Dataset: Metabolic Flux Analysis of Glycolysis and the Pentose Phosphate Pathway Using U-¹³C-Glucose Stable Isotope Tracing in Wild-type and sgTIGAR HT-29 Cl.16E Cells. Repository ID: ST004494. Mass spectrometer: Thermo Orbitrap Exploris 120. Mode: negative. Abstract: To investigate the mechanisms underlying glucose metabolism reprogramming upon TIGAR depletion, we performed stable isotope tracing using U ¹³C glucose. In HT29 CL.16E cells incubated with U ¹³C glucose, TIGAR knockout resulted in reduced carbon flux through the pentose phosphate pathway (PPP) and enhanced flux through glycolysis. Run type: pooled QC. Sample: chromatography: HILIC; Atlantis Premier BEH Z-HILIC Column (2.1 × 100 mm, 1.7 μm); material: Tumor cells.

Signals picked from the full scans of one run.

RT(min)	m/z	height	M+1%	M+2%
0.54	300.088	2.9e5	-	-
0.54	226.018	2.6e5	-	-
0.54	881.519	2.6e5	55	-
0.54	129.056	2.6e5	-	-
0.54	758.498	1.4e6	43	-
0.54	786.529	1.1e6	45	-
0.54	760.514	1.1e6	42	-
0.54	504.273	9.5e5	23	-
0.54	297.134	6.5e5	-	-
0.54	492.346	5.7e5	31	-
0.54	604.362	4.6e5	34	-
0.54	883.535	4.2e5	48	-
0.54	583.335	4.0e5	37	-
0.54	662.365	3.6e5	34	-
0.54	502.258	3.4e5	-	-
0.54	125.097	3.3e5	-	-
0.54	492.273	2.4e5	-	-
0.54	784.514	2.3e5	-	-
0.54	566.383	1.1e6	26	-
0.54	807.503	1.1e6	51	15
0.54	833.519	1.1e6	63	-
0.54	835.535	1.1e6	47	10
0.54	199.134	1.1e6	13	-
0.54	506.325	7.8e5	35	-
0.54	509.288	7.4e5	27	-
0.54	537.331	7.4e5	25	-
0.54	732.482	7.3e5	42	-
0.54	602.346	7.2e5	33	-
0.54	626.346	7.2e5	30	-
0.54	578.346	7.1e5	35	-
0.54	568.399	6.9e5	42	-
0.54	628.362	6.8e5	30	-
0.54	324.218	6.8e5	-	-
0.54	201.113	6.6e5	-	-
0.54	861.550	6.4e5	58	-
0.54	163.061	6.2e5	-	-
0.54	566.346	5.7e5	24	-
0.54	563.347	5.3e5	36	-
0.54	215.165	5.2e5	-	-
0.54	557.321	5.2e5	21	-
0.54	805.487	5.0e5	43	-
0.54	335.148	4.7e5	-	-
0.54	285.207	4.6e5	22	-
0.54	568.362	4.3e5	-	-
0.54	225.150	4.3e5	-	-
0.54	155.108	4.1e5	-	-
0.54	481.257	3.6e5	-	-
0.54	600.331	3.1e5	-	-
0.54	327.218	2.9e5	-	-
0.54	228.103	2.6e5	-	-
0.54	583.370	2.6e5	-	-
0.54	345.155	2.5e5	-	-
0.54	267.103	2.4e5	-	-
0.54	483.273	2.3e5	-	-
0.54	857.518	2.3e5	72	-
0.54	283.155	2.1e5	-	-
0.54	726.456	2.1e5	-	-
0.54	367.155	2.1e5	-	-
0.54	859.534	2.0e5	57	-
0.54	121.030	1.9e5	-	-
0.54	608.393	1.9e5	-	-
0.54	250.145	1.9e5	-	-
0.55	526.315	1.8e6	28	-
0.55	526.294	1.7e6	28	-
0.55	172.991	1.6e6	-	-
0.55	699.417	1.4e6	40	11
0.55	464.315	1.3e6	31	-
0.55	514.325	1.1e6	33	-
0.55	187.134	1.0e6	-	-
0.55	185.118	9.8e5	-	-
0.55	177.092	7.6e5	-	-
0.55	277.018	7.5e5	-	-
0.55	462.299	6.8e5	23	-
0.55	502.294	6.6e5	34	-
0.55	401.088	6.3e5	-	-
0.55	476.278	6.0e5	23	-
0.55	198.077	5.2e5	-	-
0.55	249.032	5.1e5	-	-
0.55	450.207	4.5e5	-	-
0.55	287.223	4.5e5	-	-
0.55	345.228	4.4e5	-	-
0.55	339.041	4.4e5	-	-
0.55	725.388	4.2e5	36	-
0.55	636.350	4.0e5	33	-
0.55	678.399	4.0e5	-	-
0.55	540.331	3.8e5	-	-
0.55	466.330	3.6e5	-	-
0.55	197.118	3.5e5	-	-
0.55	739.413	3.5e5	29	-
0.55	702.392	3.5e5	-	-
0.55	435.252	3.3e5	-	-
0.55	94.030	3.3e5	-	-
0.55	256.192	3.2e5	-	-
0.55	365.118	3.2e5	-	-
0.55	676.383	3.1e5	-	-
0.55	227.129	3.1e5	-	-
0.55	450.299	3.0e5	-	-
0.55	267.160	3.0e5	-	-
0.55	295.155	3.0e5	-	-
0.55	483.170	3.0e5	-	-
0.55	225.161	2.9e5	-	-
0.55	255.160	2.9e5	-	-
0.55	535.315	2.9e5	-	-
0.55	239.129	2.8e5	-	-
0.55	653.376	2.7e5	-	-
0.55	634.334	2.6e5	-	-
0.55	341.038	2.6e5	-	-
0.55	257.176	2.5e5	-	-
0.55	779.472	2.3e5	71	-
0.55	407.220	2.3e5	-	-
0.55	409.236	2.2e5	-	-
0.55	453.177	2.2e5	-	-
0.55	183.103	2.1e5	-	-
0.55	725.433	2.1e5	-	-
0.55	229.145	2.1e5	-	-
0.55	453.250	2.0e5	-	-
0.55	353.233	2.0e5	-	-
0.55	650.367	1.9e5	-	-
0.55	351.218	1.8e5	-	-
0.55	134.047	1.8e6	-	-
0.55	450.263	1.6e6	21	-
0.55	296.082	1.3e6	-	-
0.55	221.082	1.3e6	-	-
0.55	193.090	1.2e6	-	-
0.55	498.289	1.1e6	32	-
0.55	329.191	9.2e5	-	-
0.55	452.278	9.0e5	28	-
0.55	202.079	8.2e5	-	-
0.55	285.126	7.8e5	-	-
0.55	713.397	7.0e5	40	-
0.55	173.118	6.9e5	-	-
0.55	639.396	5.9e5	38	-
0.55	664.419	5.2e5	24	-
0.55	112.052	4.0e5	-	-
0.55	777.450	3.9e5	48	-
0.55	444.188	3.4e5	-	-
0.55	711.381	3.4e5	38	-
0.55	129.092	3.3e5	-	-
0.55	343.212	3.2e5	-	-
0.55	255.103	3.1e5	-	-
0.55	409.110	3.0e5	-	-
0.55	301.202	2.9e5	-	-
0.55	690.435	2.7e5	-	-
0.55	356.103	2.6e5	-	-
0.55	331.249	2.4e5	-	-
0.55	243.160	2.2e5	-	-
0.55	408.224	2.1e5	-	-
0.55	123.902	2.0e5	-	-
0.55	751.404	2.0e5	-	-
0.55	685.366	1.9e5	-	-
0.56	289.102	1.5e6	18	-
0.56	74.007	1.0e6	-	-
0.56	333.092	9.5e5	19	-
0.56	171.060	2.5e5	-	-
0.56	418.069	1.2e6	15	-
0.56	415.095	4.8e5	-	-
0.56	171.103	4.7e5	12	-
0.56	751.434	3.2e5	43	-
0.57	188.039	6.5e5	-	-
0.58	201.026	2.5e5	17	-
0.58	85.004	4.2e5	-	-
0.59	188.986	3.2e5	-	-
0.61	143.916	2.1e5	-	-
0.62	95.025	2.0e5	-	-
0.63	223.028	1.3e6	-	-
0.63	154.947	2.1e5	-	-
0.67	223.028	1.3e6	-	-
0.70	223.028	1.4e6	-	-
0.70	168.989	1.0e6	-	-
0.74	243.899	2.2e5	-	-
0.76	223.028	1.4e6	-	-
0.76	160.936	2.1e5	-	-
0.78	129.056	5.1e5	-	-
0.78	168.989	1.1e6	-	-
0.79	115.076	2.8e5	-	-
0.81	371.059	5.7e5	22	6
0.81	101.061	4.2e5	7	-
0.82	182.046	5.6e5	-	-
0.83	111.020	2.3e5	-	-
0.87	232.859	4.5e5	-	-
0.87	129.056	1.0e6	8	-
0.88	214.033	2.2e5	8	-
0.89	165.078	3.0e5	-	-
0.91	194.906	2.3e5	-	-
0.91	80.965	3.1e5	-	-
0.92	168.067	3.8e5	-	-
0.93	80.965	4.1e5	-	-
0.93	142.087	2.7e5	-	-
0.94	119.947	2.4e5	-	-
0.94	95.025	2.1e5	-	-
0.96	122.061	3.6e5	-	-
0.98	143.991	3.6e5	-	-
0.98	138.056	5.1e5	9	-
1.04	168.989	1.1e6	-	-
1.04	119.947	2.7e5	-	-
1.06	184.070	4.1e5	-	-
1.08	139.076	6.4e5	-	-
1.08	376.034	1.9e5	-	-
1.08	101.061	1.3e6	-	-
1.08	73.030	3.3e5	-	-
